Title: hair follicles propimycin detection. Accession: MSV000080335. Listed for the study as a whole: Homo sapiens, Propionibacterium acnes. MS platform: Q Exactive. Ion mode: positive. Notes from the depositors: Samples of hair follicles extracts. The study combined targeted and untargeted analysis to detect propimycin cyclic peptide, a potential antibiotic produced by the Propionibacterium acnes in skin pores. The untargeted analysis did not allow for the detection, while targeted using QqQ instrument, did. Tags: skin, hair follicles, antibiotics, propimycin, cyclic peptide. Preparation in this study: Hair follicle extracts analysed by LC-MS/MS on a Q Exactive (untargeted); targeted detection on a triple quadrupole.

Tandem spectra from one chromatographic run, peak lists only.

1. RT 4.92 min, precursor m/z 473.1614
133.0666 8
138.9482 8
156.9574 19
162.1300 9
190.9807 11
208.9887 24
220.9918 7
227.0028 8
238.9991 100
240.0058 7
256.9852 4
257.0095 98
363.1304 8
473.1605 39

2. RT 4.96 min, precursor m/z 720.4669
89.0603 2
184.0761 5
242.2504 2
254.2476 14
272.2581 17
290.2391 6
290.2684 100
291.2767 18

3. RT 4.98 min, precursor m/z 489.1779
97.0049 1
118.9870 2
159.0207 1
189.0287 1
219.0394 4
237.0475 1
283.0102 19
284.0136 1
293.1271 3
294.1313 1
393.1798 1
457.1516 6
458.1543 1
489.1779 100

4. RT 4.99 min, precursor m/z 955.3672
219.0395 2
283.0103 12
293.1269 2
457.1515 4
489.1779 100
490.1812 24
491.1837 2

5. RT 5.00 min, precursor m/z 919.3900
219.0420 2
283.0101 10
453.1965 3
457.1590 3
489.1779 100
490.1814 25
491.1964 2
505.1495 6

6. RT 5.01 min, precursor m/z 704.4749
89.0597 16
133.0874 5
242.2513 5
254.2519 15
255.2536 2
272.2582 19
280.2626 15
281.2705 5
290.2392 5
290.2685 100
291.2720 19
316.2899 5
324.2244 3
437.1969 10

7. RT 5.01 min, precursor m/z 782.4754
83.0493 8
97.0049 9
197.0573 11
215.0702 9
215.0865 8
250.2527 15
278.2474 7
280.2631 100
281.2673 20
298.2734 21
316.2844 26
371.1989 8
389.2088 9
467.1964 16

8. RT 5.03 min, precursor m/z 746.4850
81.0701 4
95.0855 5
133.0647 6
250.2528 16
262.2531 4
278.2472 7
280.2631 100
281.2670 20
298.2734 20
299.2767 4
316.2844 24
317.2875 4
334.2951 15
506.3843 5

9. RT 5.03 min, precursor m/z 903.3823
219.0394 2
283.0102 12
457.1516 4
489.1777 100
490.1808 23
491.1820 2

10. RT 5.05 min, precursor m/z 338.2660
298.2740 1
338.2663 100

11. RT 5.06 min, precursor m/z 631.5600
81.0701 3
95.0855 4
214.2197 4
250.2527 13
262.2526 4
278.2473 6
280.2629 100
281.2673 22
298.2733 20
299.2771 4
316.2842 22
317.2877 6
447.3462 3
506.3841 4

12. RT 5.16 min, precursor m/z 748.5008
89.0598 3
90.0550 9
95.0855 2
199.1698 3
280.2629 4
298.2733 9
316.2844 36
317.2876 8
334.2949 100
335.2982 22
437.1924 7

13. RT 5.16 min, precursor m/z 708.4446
296.2576 11
334.2951 3
437.1934 100
438.1968 30
439.2014 3

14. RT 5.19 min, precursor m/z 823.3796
303.1195 4
409.1752 11
410.1783 3
437.1936 100
438.1970 30
439.2016 4

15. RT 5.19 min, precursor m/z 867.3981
303.1248 4
339.2893 9
340.2990 3
409.1245 4
437.1935 100
438.1970 28
439.2036 4
453.1887 75
454.1914 20
465.1802 5

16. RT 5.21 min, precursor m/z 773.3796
83.0493 8
101.0597 4
175.0154 34
176.0188 2
227.0467 3
231.0780 8
275.0674 12
331.1301 100
332.1335 17
387.1931 51
388.1964 12

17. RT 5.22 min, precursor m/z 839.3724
319.1150 2
409.1750 10
410.1778 3
453.1885 100
454.1917 29
455.1951 4

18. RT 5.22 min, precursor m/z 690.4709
122.0811 3
256.2631 2
268.2632 14
269.2665 3
286.2736 16
287.2769 4
304.2840 100
305.2872 21

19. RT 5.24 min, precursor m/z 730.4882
81.0700 3
95.0855 4
109.1011 2
119.0855 3
280.2630 17
281.2665 4
298.2733 15
299.2768 3
316.2844 100
317.2877 21

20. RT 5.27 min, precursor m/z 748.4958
90.0550 7
95.0857 2
119.0856 4
268.2626 3
280.2625 4
286.2732 4
298.2732 8
299.2774 2
316.2843 36
317.2882 8
334.2948 100
335.2983 23
437.1932 11
438.1972 3

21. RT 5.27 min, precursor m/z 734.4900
119.0870 11
218.9958 6
254.2494 2
304.2840 11
316.2896 4
317.2882 7
318.2932 7
321.1369 5
437.1381 5
437.1934 100
438.1964 22
467.1500 4

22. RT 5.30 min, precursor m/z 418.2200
91.0541 3
119.0855 100
120.0887 71
121.0920 19
135.0802 3
136.0836 3

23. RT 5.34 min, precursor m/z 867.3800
437.1934 11
438.1970 4
453.1673 100
454.1707 30
455.1680 6

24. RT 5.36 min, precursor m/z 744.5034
81.0700 3
95.0855 4
119.0855 23
135.0803 5
228.2322 4
264.2682 15
276.2679 4
292.2628 7
294.2784 100
295.2823 21
312.2888 18
313.2923 4
330.2999 18
331.3032 5

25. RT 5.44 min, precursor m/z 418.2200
91.0542 3
107.0855 2
119.0856 100
120.0888 69
121.0921 19
135.0803 4
136.0838 3

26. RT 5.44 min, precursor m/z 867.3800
119.0869 2
437.1937 18
438.2048 2
453.0805 3
453.1674 100
454.1712 28
455.1702 10

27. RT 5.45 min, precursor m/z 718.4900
88.0758 4
89.0599 4
116.0719 2
133.0858 2
227.2002 2
256.2635 8
268.2633 11
286.2737 11
302.2687 9
303.2715 8
304.2839 100
305.2874 19
371.1630 3
437.1928 8

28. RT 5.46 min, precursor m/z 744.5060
81.0700 3
95.0855 4
119.0855 9
264.2685 4
276.2727 3
294.2784 31
295.2821 7
312.2891 17
313.2923 4
330.2456 3
330.2628 4
330.3000 100
331.3032 24
332.3084 2

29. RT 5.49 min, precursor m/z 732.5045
252.2682 2
264.2680 2
270.2787 3
282.2785 18
283.2820 4
300.2888 21
301.2923 4
318.2998 100
319.3031 22

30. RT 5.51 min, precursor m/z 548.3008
83.0493 2
111.0441 3
119.0856 100
120.0888 10
133.0648 14
135.0803 3
263.1275 7
531.2739 2

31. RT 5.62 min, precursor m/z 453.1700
89.0606 5
95.0864 2
119.0865 4
121.1024 2
133.0658 2
166.0388 26
175.0458 2
183.0432 2
199.1693 55
200.1749 2
233.0750 15
300.1138 2
430.2065 2
453.1655 100

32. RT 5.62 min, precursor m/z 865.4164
437.1935 18
438.1972 5
451.1501 4
451.2094 100
452.2126 30
453.1748 5
453.2238 3

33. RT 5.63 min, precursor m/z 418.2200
91.0542 3
107.0855 2
119.0856 100
120.0889 70
121.0922 19
133.0647 3
135.0804 4
136.0838 3

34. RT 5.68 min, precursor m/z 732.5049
95.0855 2
264.2682 3
270.2787 4
282.2787 19
283.2821 4
300.2890 21
301.2921 4
318.3000 100
319.3032 22

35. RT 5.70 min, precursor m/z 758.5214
95.0857 4
119.0856 12
278.2838 15
290.2843 4
306.2782 6
308.2943 100
309.2982 22
326.3050 18
327.3082 4
344.3162 17
345.3203 5
391.1643 4
447.3475 4
506.3861 4

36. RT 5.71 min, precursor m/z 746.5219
278.2838 2
284.2937 3
296.2943 16
297.2980 4
314.3047 19
315.3085 4
332.3157 100
333.3191 23
437.1931 3

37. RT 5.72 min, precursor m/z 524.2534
83.0493 7
117.0100 7
165.0312 11
175.0154 10
275.0674 5
331.1301 48
332.1335 9
377.0914 16
387.1932 19
395.1020 31
396.1055 6
433.1539 17
451.1645 100
452.1677 26

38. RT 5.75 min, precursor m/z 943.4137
303.1192 4
409.1752 24
410.1783 5
437.1933 87
438.1967 26
439.2006 2
473.1462 100
474.1498 21
475.1540 2
529.2086 5

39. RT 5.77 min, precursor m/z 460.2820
89.0597 4
107.0855 4
111.0441 2
119.0855 100
120.0888 11
129.0545 3
133.0647 2
135.0803 14
363.3105 4

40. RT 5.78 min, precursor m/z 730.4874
75.0636 5
119.0855 18
268.2639 7
270.2789 8
280.2632 6
282.2786 9
288.2890 7
298.2787 5
300.2890 10
316.2506 5
316.2845 100
317.2881 22
318.2998 51
437.1931 9

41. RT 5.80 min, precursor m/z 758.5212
95.0865 4
119.0856 18
278.2841 16
290.2887 4
306.2792 8
308.2942 100
309.2987 24
326.3056 20
327.3087 5
344.3160 21
345.3269 4
437.1938 7
447.3471 5
506.3824 5

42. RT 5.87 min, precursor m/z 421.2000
83.0493 5
119.0258 7
175.0155 18
227.0468 3
231.0780 3
293.0334 30
294.0370 3
349.0967 100
350.1001 12
405.1593 29
406.1626 5
421.1985 98

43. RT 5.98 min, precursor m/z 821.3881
303.1191 2
407.1830 29
408.1865 8
437.1935 100
438.1969 28
439.1990 3

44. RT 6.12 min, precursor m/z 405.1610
83.0493 15
119.0259 12
133.0648 21
175.0155 43
227.0470 6
233.1178 4
281.2468 4
293.0336 42
294.0369 5
295.0305 11
349.0969 100
350.1004 22
351.0939 24
405.1649 13

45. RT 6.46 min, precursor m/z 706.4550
89.0598 5
133.0860 3
203.1066 12
259.1691 100
260.1724 20

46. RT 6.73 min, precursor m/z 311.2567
81.0700 24
83.0856 24
93.0699 11
95.0855 20
97.1012 18
107.0855 9
109.1012 10
111.0804 9
121.1011 20
123.1167 8
135.1168 15
149.1327 7
219.2109 7
311.2558 100

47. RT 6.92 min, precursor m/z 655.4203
203.1065 14
204.1099 2
259.1689 100
260.1722 21

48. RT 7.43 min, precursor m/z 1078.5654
91.0542 2
111.0440 3
119.0855 100
120.0887 8
133.0647 16
135.0803 2
263.1273 8
307.1167 2
397.2008 3
531.2737 11
532.2772 4

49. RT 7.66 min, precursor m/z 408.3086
81.0187 100
94.0263 42
108.0420 11
136.0732 12
150.0890 16
164.1047 16
178.1203 18
192.1359 11
206.1516 15
221.1751 23
236.1620 12
250.1776 93
251.1811 16
266.1724 26

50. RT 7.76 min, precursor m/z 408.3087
81.0186 100
94.0263 43
136.0732 12
150.0890 16
164.1046 17
178.1201 18
206.1515 16
221.1750 26
250.1775 77
251.1809 13
266.1722 13
283.2627 15
284.2659 48
285.2688 13

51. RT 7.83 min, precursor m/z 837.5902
86.0965 1
177.0911 1
184.0756 1
654.6126 1
778.6078 1
837.5911 100

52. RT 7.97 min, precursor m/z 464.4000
81.0701 3
85.0285 14
95.0855 3
109.1012 2
297.2782 100
298.2815 26
299.2851 2
407.3158 3

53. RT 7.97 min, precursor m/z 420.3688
81.0700 3
95.0855 4
297.2782 100
298.2815 25
340.3211 4
381.2977 12

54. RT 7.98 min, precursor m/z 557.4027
89.0597 1
287.1508 1
557.4026 100

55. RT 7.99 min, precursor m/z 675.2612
83.0494 1
116.0528 37
117.0568 3
118.0486 3
172.1154 51
173.1189 9
174.1111 5
407.1419 57
408.1451 13
409.1421 2
447.3475 2
469.1514 2
675.2532 100

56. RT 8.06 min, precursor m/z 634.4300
89.0598 2
133.0648 32
134.0683 4
177.0910 100
178.0945 13
250.1776 15

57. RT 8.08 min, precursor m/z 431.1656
116.0528 45
117.0565 2
119.0855 11
135.0804 4
172.1154 47
173.1189 5
204.0875 3
227.0774 100
228.0803 12
229.0728 7
245.0876 4
309.2780 5
431.1654 17

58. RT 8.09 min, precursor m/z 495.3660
87.0918 3
111.0418 1
172.1154 1
283.2631 1
284.2714 1
495.3655 100

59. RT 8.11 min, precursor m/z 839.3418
116.0528 28
172.1155 37
173.1191 3
184.0732 8
204.0874 3
227.0775 100
228.0804 10
229.0728 4
245.0878 5
431.1654 77
432.1682 18
433.1623 9

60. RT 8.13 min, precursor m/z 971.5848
219.1750 4
259.1732 3
301.1765 4
369.2046 7
385.1991 5
443.2403 6
459.2367 2
480.4040 2
529.2769 9
530.2773 2
693.3973 9
694.4020 5
719.4138 4
971.5856 100

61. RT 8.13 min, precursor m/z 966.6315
203.1065 12
259.1437 5
259.1690 100
260.1723 18

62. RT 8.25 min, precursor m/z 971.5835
219.1746 7
259.1690 4
301.1771 4
317.1723 5
369.2042 6
385.1994 5
443.2389 5
481.3745 3
489.2451 3
529.2769 3
693.3960 10
694.4022 5
917.4993 4
971.5852 100

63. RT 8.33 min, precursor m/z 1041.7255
1041.7271 100

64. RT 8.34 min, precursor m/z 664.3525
147.1168 8
215.1431 7
223.0519 26
271.2052 8
279.1139 16
335.1767 9
433.1537 15
453.1227 13
509.1852 28
510.1884 11
565.2478 13
621.3104 100
622.3138 45
623.3170 6

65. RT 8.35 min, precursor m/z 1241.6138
147.1167 8
215.1430 6
223.0518 23
244.9971 6
271.2050 9
279.1138 13
335.1765 9
433.1536 15
453.1225 10
509.1848 25
510.1884 6
565.2474 11
621.3102 100
622.3135 33

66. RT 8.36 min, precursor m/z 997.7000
997.7008 100

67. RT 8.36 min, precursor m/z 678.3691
215.1431 16
223.0519 81
241.0622 14
271.2048 24
279.1140 43
335.1767 24
397.0598 12
453.1227 42
504.4042 43
505.4047 26
509.1851 100
565.2478 47
581.2438 14
621.3104 87

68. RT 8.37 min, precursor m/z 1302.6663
215.1430 12
223.0519 45
241.0625 7
271.2051 22
279.1139 33
335.1766 22
397.0604 8
453.1224 30
509.1852 78
510.1884 20
565.2477 30
566.2510 10
621.3103 100
622.3138 33

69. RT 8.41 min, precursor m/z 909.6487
909.6486 100

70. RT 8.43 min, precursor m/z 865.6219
865.6224 100

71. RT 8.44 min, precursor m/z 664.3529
147.1168 12
215.1432 7
223.0520 37
244.9973 8
271.2054 11
279.1139 19
335.1767 9
433.1539 18
453.1227 14
509.1851 30
510.1883 11
565.2477 13
621.3105 100
622.3140 44

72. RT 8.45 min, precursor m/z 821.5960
821.5962 100

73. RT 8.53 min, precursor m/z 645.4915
119.0855 1
645.4913 100

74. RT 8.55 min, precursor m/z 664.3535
147.1168 10
223.0520 31
244.9968 5
271.2054 8
279.1138 15
335.1770 7
433.1541 15
453.1223 13
509.1852 27
510.1887 9
565.2480 11
621.3104 100
622.3138 44
623.3167 6

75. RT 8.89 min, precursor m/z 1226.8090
188.0831 3
203.1066 21
204.1102 2
259.1691 100
260.1724 16

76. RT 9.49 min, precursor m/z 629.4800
227.2008 38
253.2159 25
255.2316 50
281.2469 19
362.1887 26
418.2509 49
419.2530 13
474.3132 100
475.3166 39
530.3757 54
531.3801 22
586.4389 56
587.4426 29
629.4894 11

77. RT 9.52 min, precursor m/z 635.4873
81.0706 1
95.0864 2
97.1017 1
109.1024 1
133.0873 1
135.1181 1
250.2569 1
394.4088 1
635.4863 100

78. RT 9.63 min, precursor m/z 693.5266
81.0705 1
83.0863 1
85.0770 2
89.0606 2
95.0863 1
109.1019 1
133.0876 2
269.2510 1
395.3417 1
395.3885 23
396.3907 3
676.6793 1
693.5272 100

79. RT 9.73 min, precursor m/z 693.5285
83.0860 1
85.0767 2
95.0860 1
109.1021 1
110.0723 1
135.1180 1
270.7991 1
309.2842 1
311.2974 1
395.3944 1
693.5276 100

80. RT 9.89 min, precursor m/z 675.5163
81.0705 1
95.0858 1
109.1021 1
135.1179 1
141.9626 1
227.2038 3
241.2199 3
255.2319 15
262.2529 5
269.2518 2
280.2664 1
283.2621 4
658.6608 1
675.5162 100

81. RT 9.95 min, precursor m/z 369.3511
81.0710 41
83.0866 29
95.0867 60
107.0869 22
109.1027 62
121.1029 24
123.1185 28
133.1031 22
135.1187 58
147.1190 100
149.1347 30
161.1351 79
175.1509 35
324.3322 47
